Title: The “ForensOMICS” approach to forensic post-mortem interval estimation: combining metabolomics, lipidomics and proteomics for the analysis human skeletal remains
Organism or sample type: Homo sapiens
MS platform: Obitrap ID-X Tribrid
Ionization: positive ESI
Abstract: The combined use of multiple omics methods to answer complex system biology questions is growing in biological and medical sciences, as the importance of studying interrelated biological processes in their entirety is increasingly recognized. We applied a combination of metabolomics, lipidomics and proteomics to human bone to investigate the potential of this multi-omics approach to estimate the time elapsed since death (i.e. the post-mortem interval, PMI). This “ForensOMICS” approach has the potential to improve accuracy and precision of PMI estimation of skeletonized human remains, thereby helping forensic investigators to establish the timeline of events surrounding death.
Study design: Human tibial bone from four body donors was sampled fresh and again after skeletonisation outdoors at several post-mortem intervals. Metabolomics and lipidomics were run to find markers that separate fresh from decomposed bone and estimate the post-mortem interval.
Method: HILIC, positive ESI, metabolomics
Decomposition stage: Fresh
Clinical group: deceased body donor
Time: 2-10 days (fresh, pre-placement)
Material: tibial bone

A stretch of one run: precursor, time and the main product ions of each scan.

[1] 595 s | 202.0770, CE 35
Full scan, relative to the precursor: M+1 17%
vs, > 50 %: 202.077
m, 5–20 %: 173.464
w, ≤ 5 %: 58.902 / 83.190 / 83.545 / 83.831 / 123.424 / 170.473

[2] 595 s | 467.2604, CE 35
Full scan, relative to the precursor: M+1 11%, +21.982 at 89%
vs, > 50 %: 70.065 / 339.202 / 467.260
s, 20–50 %: 89.059 / 117.107 / 124.049 / 147.024 / 170.848 / 225.915 / 242.150 / 415.221

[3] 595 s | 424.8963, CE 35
vs, > 50 %: 90.976 / 220.934
s, 20–50 %: 89.059 / 99.059 / 146.172 / 240.050 / 371.341

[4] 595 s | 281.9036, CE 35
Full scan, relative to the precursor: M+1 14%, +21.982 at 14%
vs, > 50 %: 90.976
s, 20–50 %: 78.955 / 87.044 / 95.065 / 129.014

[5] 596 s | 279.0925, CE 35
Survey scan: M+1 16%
vs, > 50 %: 173.463
s, 20–50 %: 75.132 / 79.016 / 82.659 / 90.167 / 90.368 / 175.615 / 182.095 / 233.266
m, 5–20 %: 59.323 / 87.846

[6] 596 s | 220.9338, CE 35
vs, > 50 %: 90.976
m, 5–20 %: 79.082 / 92.982 / 158.921 / 161.178 / 198.096

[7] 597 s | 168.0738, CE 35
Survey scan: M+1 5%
vs, > 50 %: 84.959 / 168.074
s, 20–50 %: 54.978 / 54.979 / 85.954 / 146.828 / 166.216

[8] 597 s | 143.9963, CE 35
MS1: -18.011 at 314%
vs, > 50 %: 59.069 / 87.908 / 92.001 / 98.096 / 126.930

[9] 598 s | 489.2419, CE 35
vs, > 50 %: 489.241
m, 5–20 %: 107.953 / 115.985 / 199.963

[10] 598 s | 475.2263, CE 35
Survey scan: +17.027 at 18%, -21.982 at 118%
vs, > 50 %: 475.226
m, 5–20 %: 378.174
w, ≤ 5 %: 90.120 / 208.105 / 259.241 / 291.105 / 291.961 / 405.489

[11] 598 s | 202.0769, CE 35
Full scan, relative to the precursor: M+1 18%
vs, > 50 %: 202.077
m, 5–20 %: 173.460
w, ≤ 5 %: 63.235 / 67.441 / 82.204 / 106.355 / 111.689 / 120.384 / 153.074 / 200.556

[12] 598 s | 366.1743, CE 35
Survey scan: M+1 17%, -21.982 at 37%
vs, > 50 %: 366.174
m, 5–20 %: 100.125 / 124.127 / 179.102 / 238.116 / 243.871 / 299.315 / 318.056 / 347.152 / 353.933

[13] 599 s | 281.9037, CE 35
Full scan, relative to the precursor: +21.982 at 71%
vs, > 50 %: 66.070 / 101.004 / 109.101

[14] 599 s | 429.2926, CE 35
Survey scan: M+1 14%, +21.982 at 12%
vs, > 50 %: 429.292
m, 5–20 %: 70.065 / 101.070 / 141.080 / 211.119 / 271.160 / 396.205 / 409.143

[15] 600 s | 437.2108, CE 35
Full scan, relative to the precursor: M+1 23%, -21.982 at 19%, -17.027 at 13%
vs, > 50 %: 437.208
w, ≤ 5 %: 192.866 / 233.085 / 238.114 / 253.854 / 279.139 / 281.086 / 309.151 / 364.157 / 419.199

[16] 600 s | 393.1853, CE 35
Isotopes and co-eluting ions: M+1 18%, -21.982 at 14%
vs, > 50 %: 393.186
m, 5–20 %: 194.090 / 251.110 / 375.174
w, ≤ 5 %: 90.976 / 98.040 / 134.018 / 163.805 / 183.159 / 265.124 / 272.151 / 376.886

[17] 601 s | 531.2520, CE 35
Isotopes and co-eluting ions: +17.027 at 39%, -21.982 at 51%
vs, > 50 %: 531.252
m, 5–20 %: 432.185
w, ≤ 5 %: 97.897 / 190.047 / 190.912 / 221.219 / 284.823 / 363.354 / 390.387 / 442.355

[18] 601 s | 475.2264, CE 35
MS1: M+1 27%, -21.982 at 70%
vs, > 50 %: 475.226
w, ≤ 5 %: 134.839 / 271.846 / 284.937 / 378.174 / 406.743 / 431.408

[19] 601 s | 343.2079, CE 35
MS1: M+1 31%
vs, > 50 %: 70.065 / 343.208
s, 20–50 %: 229.229
m, 5–20 %: 166.019 / 183.934 / 185.102 / 316.690 / 337.115

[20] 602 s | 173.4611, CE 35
vs, > 50 %: 147.351 / 147.361 / 147.370 / 173.458
s, 20–50 %: 51.402 / 54.381 / 55.212 / 60.426 / 63.397 / 68.879 / 121.798 / 147.323 / 147.332 / 147.379

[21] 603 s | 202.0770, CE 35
vs, > 50 %: 202.077
w, ≤ 5 %: 53.951 / 70.058 / 102.090 / 197.030

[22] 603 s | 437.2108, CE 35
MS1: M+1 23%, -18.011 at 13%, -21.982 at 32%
vs, > 50 %: 437.210
s, 20–50 %: 393.184
m, 5–20 %: 241.097 / 247.194 / 325.851

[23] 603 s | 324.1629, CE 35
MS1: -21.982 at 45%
vs, > 50 %: 115.075 / 324.163
s, 20–50 %: 143.189 / 287.151

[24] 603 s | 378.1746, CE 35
vs, > 50 %: 173.455 / 173.465
s, 20–50 %: 70.408 / 92.387 / 138.812 / 225.064 / 294.425 / 326.163
m, 5–20 %: 67.711 / 72.439 / 77.584 / 245.682

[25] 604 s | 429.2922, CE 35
vs, > 50 %: 76.889 / 86.061 / 92.904 / 274.172 / 323.656 / 410.848

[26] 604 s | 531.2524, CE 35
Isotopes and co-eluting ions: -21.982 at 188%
vs, > 50 %: 531.252
m, 5–20 %: 77.029 / 318.166 / 432.184

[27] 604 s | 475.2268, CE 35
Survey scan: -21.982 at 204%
vs, > 50 %: 475.227
s, 20–50 %: 78.109 / 125.892 / 250.157

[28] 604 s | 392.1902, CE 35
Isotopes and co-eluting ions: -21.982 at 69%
vs, > 50 %: 392.190
m, 5–20 %: 116.050 / 124.086 / 159.991 / 205.902 / 299.210

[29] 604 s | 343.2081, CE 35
vs, > 50 %: 173.458 / 343.207
s, 20–50 %: 61.772 / 66.776 / 67.783 / 75.116 / 102.159 / 103.298 / 137.485 / 142.539 / 176.292 / 229.128 / 240.230 / 244.471

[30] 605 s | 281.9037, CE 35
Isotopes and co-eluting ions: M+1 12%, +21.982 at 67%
vs, > 50 %: 90.976
s, 20–50 %: 67.060 / 119.085 / 122.835

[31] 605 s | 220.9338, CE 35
vs, > 50 %: 90.976 / 147.334 / 147.352 / 147.360 / 173.458
s, 20–50 %: 67.341 / 71.909 / 72.782 / 135.329 / 147.341 / 147.370 / 147.379 / 167.824 / 173.465

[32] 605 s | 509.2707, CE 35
vs, > 50 %: 70.065 / 89.059 / 91.981 / 171.076 / 240.917 / 254.743 / 328.690 / 339.203 / 509.271
s, 20–50 %: 112.041 / 303.854

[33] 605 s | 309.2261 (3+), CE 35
vs, > 50 %: 173.459
s, 20–50 %: 177.618 / 205.185 / 240.985 / 257.877 / 297.350 / 299.860 / 304.105 / 339.217 / 514.060 / 555.910
m, 5–20 %: 128.460 / 128.974 / 139.609

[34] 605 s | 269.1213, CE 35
vs, > 50 %: 56.041 / 63.011 / 63.050 / 68.089 / 110.071 / 269.120

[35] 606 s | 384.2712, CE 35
vs, > 50 %: 384.271
s, 20–50 %: 117.090
m, 5–20 %: 150.199 / 192.073 / 245.829 / 305.834 / 372.072

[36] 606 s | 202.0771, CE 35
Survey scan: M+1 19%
vs, > 50 %: 202.077
m, 5–20 %: 173.459
w, ≤ 5 %: 65.210 / 67.650 / 69.235 / 69.765 / 73.430 / 78.194 / 106.689 / 107.836 / 109.916

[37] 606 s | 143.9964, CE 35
vs, > 50 %: 66.999 / 71.988 / 75.083 / 98.096 / 116.971 / 134.175 / 134.843

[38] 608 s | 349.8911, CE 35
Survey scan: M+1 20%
vs, > 50 %: 90.976
s, 20–50 %: 65.927 / 65.929 / 71.085 / 84.883 / 91.059 / 277.002
m, 5–20 %: 299.366

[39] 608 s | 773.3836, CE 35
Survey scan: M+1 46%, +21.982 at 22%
vs, > 50 %: 417.179
s, 20–50 %: 263.105 / 474.201 / 773.385
m, 5–20 %: 145.884 / 155.081 / 158.800 / 169.870 / 256.127 / 301.018 / 432.458 / 484.965 / 494.570 / 614.866

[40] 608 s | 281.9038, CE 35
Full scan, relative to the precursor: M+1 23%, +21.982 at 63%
vs, > 50 %: 90.976
s, 20–50 %: 206.238 / 263.289 / 272.716

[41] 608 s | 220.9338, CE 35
vs, > 50 %: 90.976
s, 20–50 %: 66.070 / 80.023 / 167.112

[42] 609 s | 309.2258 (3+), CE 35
vs, > 50 %: 173.461 / 391.500
s, 20–50 %: 104.359 / 120.510 / 125.561 / 136.544 / 151.733 / 193.632 / 204.256 / 326.173 / 463.462 / 563.453 / 598.220 / 708.308

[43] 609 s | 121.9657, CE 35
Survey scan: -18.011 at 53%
vs, > 50 %: 50.799 / 54.260 / 59.749 / 93.057 / 97.582

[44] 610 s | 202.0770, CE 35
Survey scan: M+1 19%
vs, > 50 %: 202.077
m, 5–20 %: 86.060 / 131.081
w, ≤ 5 %: 57.028 / 105.023 / 197.058

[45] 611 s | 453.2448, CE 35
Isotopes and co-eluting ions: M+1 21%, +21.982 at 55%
vs, > 50 %: 70.065 / 228.133 / 453.245
s, 20–50 %: 149.895 / 155.069 / 209.835 / 249.897 / 315.657

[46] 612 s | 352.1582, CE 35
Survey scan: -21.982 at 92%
vs, > 50 %: 352.159
s, 20–50 %: 265.127
m, 5–20 %: 63.958 / 115.837 / 166.091 / 186.145 / 201.856 / 322.147

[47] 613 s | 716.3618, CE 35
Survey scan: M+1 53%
vs, > 50 %: 417.182
s, 20–50 %: 263.107
m, 5–20 %: 87.121 / 155.081 / 156.118 / 179.156 / 205.092 / 272.229 / 287.292 / 295.143 / 320.129 / 345.287 / 407.340 / 716.370

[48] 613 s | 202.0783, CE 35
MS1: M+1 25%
vs, > 50 %: 202.077
m, 5–20 %: 86.060
w, ≤ 5 %: 58.968 / 95.017 / 131.081 / 171.091 / 195.001 / 198.067

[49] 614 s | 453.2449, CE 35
vs, > 50 %: 70.065 / 103.899 / 137.018 / 264.761 / 376.913 / 429.050 / 453.245

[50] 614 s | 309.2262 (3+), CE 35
vs, > 50 %: 173.455 / 173.464
s, 20–50 %: 122.468 / 185.175 / 195.174 / 247.178 / 257.539 / 257.876 / 268.871 / 285.733 / 331.422 / 630.011
m, 5–20 %: 122.753 / 141.020

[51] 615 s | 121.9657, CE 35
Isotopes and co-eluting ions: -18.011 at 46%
vs, > 50 %: 52.212 / 63.179 / 63.435 / 65.404 / 71.515 / 100.652 / 102.932 / 109.963

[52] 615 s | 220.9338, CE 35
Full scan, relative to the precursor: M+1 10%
vs, > 50 %: 90.976
s, 20–50 %: 53.888 / 89.743 / 105.423 / 126.272 / 173.455 / 173.462
m, 5–20 %: 57.965 / 143.442

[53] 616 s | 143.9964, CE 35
vs, > 50 %: 98.096 / 116.971
s, 20–50 %: 54.917 / 69.049 / 70.065 / 98.103 / 99.885 / 121.079

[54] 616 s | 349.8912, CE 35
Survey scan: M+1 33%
vs, > 50 %: 90.976
s, 20–50 %: 62.900 / 72.994 / 153.058 / 165.156 / 245.308 / 280.038 / 291.338

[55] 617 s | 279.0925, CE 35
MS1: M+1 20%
vs, > 50 %: 147.341 / 147.350 / 147.359 / 147.368 / 173.462
s, 20–50 %: 59.765 / 89.156 / 99.954 / 112.564 / 121.540 / 147.377 / 197.003

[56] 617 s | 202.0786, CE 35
vs, > 50 %: 202.077
m, 5–20 %: 173.456 / 173.465
w, ≤ 5 %: 65.155 / 65.585 / 88.362 / 90.390 / 90.554 / 102.806 / 113.221 / 123.561 / 132.667 / 140.448 / 181.212

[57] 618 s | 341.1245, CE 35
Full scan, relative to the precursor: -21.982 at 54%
vs, > 50 %: 277.126
s, 20–50 %: 68.960 / 114.886 / 167.092 / 176.961 / 238.097

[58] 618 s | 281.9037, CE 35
vs, > 50 %: 173.458
s, 20–50 %: 57.607 / 60.793 / 73.851 / 75.832 / 78.348 / 90.976 / 91.458 / 124.503 / 170.465 / 265.826

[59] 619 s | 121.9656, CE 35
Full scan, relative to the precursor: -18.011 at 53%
vs, > 50 %: 93.057 / 94.065 / 105.069

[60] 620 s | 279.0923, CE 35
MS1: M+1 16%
vs, > 50 %: 61.997 / 194.089
s, 20–50 %: 56.942 / 58.044 / 79.903 / 110.036 / 168.978

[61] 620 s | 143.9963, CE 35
vs, > 50 %: 116.971
s, 20–50 %: 55.983 / 73.074 / 73.081

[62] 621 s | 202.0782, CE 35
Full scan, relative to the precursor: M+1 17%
vs, > 50 %: 202.077
w, ≤ 5 %: 56.929 / 102.033 / 166.107

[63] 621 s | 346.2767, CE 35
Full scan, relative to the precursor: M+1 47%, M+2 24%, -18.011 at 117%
vs, > 50 %: 75.026 / 93.036 / 286.219 / 304.229
s, 20–50 %: 80.912 / 117.072 / 178.922 / 221.778 / 248.313 / 286.903 / 304.806 / 306.853 / 310.884

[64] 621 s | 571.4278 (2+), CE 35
vs, > 50 %: 147.344 / 147.354 / 147.363 / 147.372 / 147.381 / 173.460 / 180.851 / 430.194 / 510.402 / 743.533
s, 20–50 %: 147.407 / 180.627 / 183.006 / 186.013

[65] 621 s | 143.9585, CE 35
vs, > 50 %: 98.096 / 116.971
s, 20–50 %: 50.239 / 51.094 / 90.213 / 90.478 / 100.653 / 104.771 / 110.233

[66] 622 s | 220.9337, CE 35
vs, > 50 %: 90.976
s, 20–50 %: 76.011 / 160.030 / 207.263
m, 5–20 %: 56.924 / 137.074 / 171.027 / 199.793

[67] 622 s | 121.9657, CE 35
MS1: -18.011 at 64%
vs, > 50 %: 72.886 / 93.057 / 94.065

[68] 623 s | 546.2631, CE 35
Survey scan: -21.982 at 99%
vs, > 50 %: 546.263
m, 5–20 %: 361.185 / 410.301 / 426.836 / 447.194
w, ≤ 5 %: 82.045

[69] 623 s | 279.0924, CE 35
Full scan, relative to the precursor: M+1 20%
vs, > 50 %: 60.911 / 95.113 / 138.963 / 158.158 / 263.232

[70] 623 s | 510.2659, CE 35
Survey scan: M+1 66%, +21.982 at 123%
vs, > 50 %: 70.065 / 510.265
s, 20–50 %: 76.044 / 89.059 / 109.944 / 127.086 / 131.080 / 155.081 / 189.149 / 228.133 / 252.044 / 268.855 / 296.894 / 315.878

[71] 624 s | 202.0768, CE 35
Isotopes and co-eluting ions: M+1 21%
vs, > 50 %: 202.077
m, 5–20 %: 102.091
w, ≤ 5 %: 62.886 / 69.098 / 141.026 / 191.105

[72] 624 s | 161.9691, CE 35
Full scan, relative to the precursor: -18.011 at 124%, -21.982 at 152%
vs, > 50 %: 56.924 / 60.075 / 92.010 / 117.158

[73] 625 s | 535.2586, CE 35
vs, > 50 %: 535.258
s, 20–50 %: 89.059
m, 5–20 %: 76.997 / 98.991 / 113.986 / 134.847 / 136.167 / 220.808 / 336.163 / 355.135 / 362.177 / 402.320 / 410.912

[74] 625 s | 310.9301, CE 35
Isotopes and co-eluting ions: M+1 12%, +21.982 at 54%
vs, > 50 %: 90.976 / 137.064 / 191.909
s, 20–50 %: 170.142

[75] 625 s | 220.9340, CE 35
vs, > 50 %: 90.976
s, 20–50 %: 58.048 / 61.065 / 108.090 / 166.104 / 203.161

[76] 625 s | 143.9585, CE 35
vs, > 50 %: 51.088 / 53.739 / 57.501 / 57.587 / 76.966 / 98.096 / 106.249

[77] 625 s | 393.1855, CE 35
vs, > 50 %: 393.185
m, 5–20 %: 63.962 / 261.860

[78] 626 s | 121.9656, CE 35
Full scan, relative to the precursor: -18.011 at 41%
vs, > 50 %: 80.049 / 93.057 / 94.065

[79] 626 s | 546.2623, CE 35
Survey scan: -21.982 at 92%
vs, > 50 %: 546.263
m, 5–20 %: 105.117 / 108.129 / 206.972 / 298.321

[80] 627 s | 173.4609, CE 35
vs, > 50 %: 173.465
s, 20–50 %: 50.107 / 50.215 / 50.240 / 78.656 / 90.809 / 131.336 / 139.226 / 139.945 / 151.239 / 161.818

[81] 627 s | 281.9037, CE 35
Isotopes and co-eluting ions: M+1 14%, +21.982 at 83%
vs, > 50 %: 60.908 / 66.886 / 67.889 / 83.994 / 90.976 / 105.034 / 133.115 / 157.852 / 181.996 / 182.154
s, 20–50 %: 118.099

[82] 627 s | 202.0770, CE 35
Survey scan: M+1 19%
vs, > 50 %: 202.077
m, 5–20 %: 173.464
w, ≤ 5 %: 55.797 / 56.192 / 56.203 / 56.210 / 60.716 / 93.177 / 139.263 / 193.921

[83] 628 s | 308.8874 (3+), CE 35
vs, > 50 %: 173.454 / 173.464
s, 20–50 %: 123.876 / 149.131 / 171.732 / 214.670 / 257.874 / 506.409
m, 5–20 %: 101.133 / 102.322 / 112.438 / 112.452 / 112.622 / 119.444

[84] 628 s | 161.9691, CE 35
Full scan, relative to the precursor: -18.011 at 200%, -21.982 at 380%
vs, > 50 %: 56.164 / 57.240 / 57.317 / 74.374 / 122.986

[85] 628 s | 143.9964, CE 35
vs, > 50 %: 68.090 / 116.971
s, 20–50 %: 85.101

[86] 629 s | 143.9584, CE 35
vs, > 50 %: 50.028 / 54.310 / 56.245 / 60.610 / 61.109 / 77.219 / 80.689 / 81.837 / 82.794 / 84.615 / 100.005 / 104.756 / 106.335 / 116.971

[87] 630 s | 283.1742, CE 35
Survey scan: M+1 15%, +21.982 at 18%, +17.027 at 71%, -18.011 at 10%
vs, > 50 %: 70.065 / 127.086
s, 20–50 %: 116.091 / 155.080 / 162.212 / 185.866

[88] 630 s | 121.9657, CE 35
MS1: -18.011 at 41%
vs, > 50 %: 56.698 / 57.280 / 65.112

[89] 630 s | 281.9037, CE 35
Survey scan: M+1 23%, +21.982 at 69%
vs, > 50 %: 90.976
s, 20–50 %: 75.018 / 115.982 / 169.106

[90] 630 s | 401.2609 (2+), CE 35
vs, > 50 %: 173.461
m, 5–20 %: 89.059 / 133.085 / 137.518 / 141.576 / 156.583 / 166.671 / 174.338 / 185.621 / 192.458 / 266.584 / 450.460 / 559.917 / 796.532

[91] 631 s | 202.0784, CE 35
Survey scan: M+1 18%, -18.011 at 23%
vs, > 50 %: 202.077
w, ≤ 5 %: 89.001 / 89.867 / 91.907 / 119.929 / 195.101
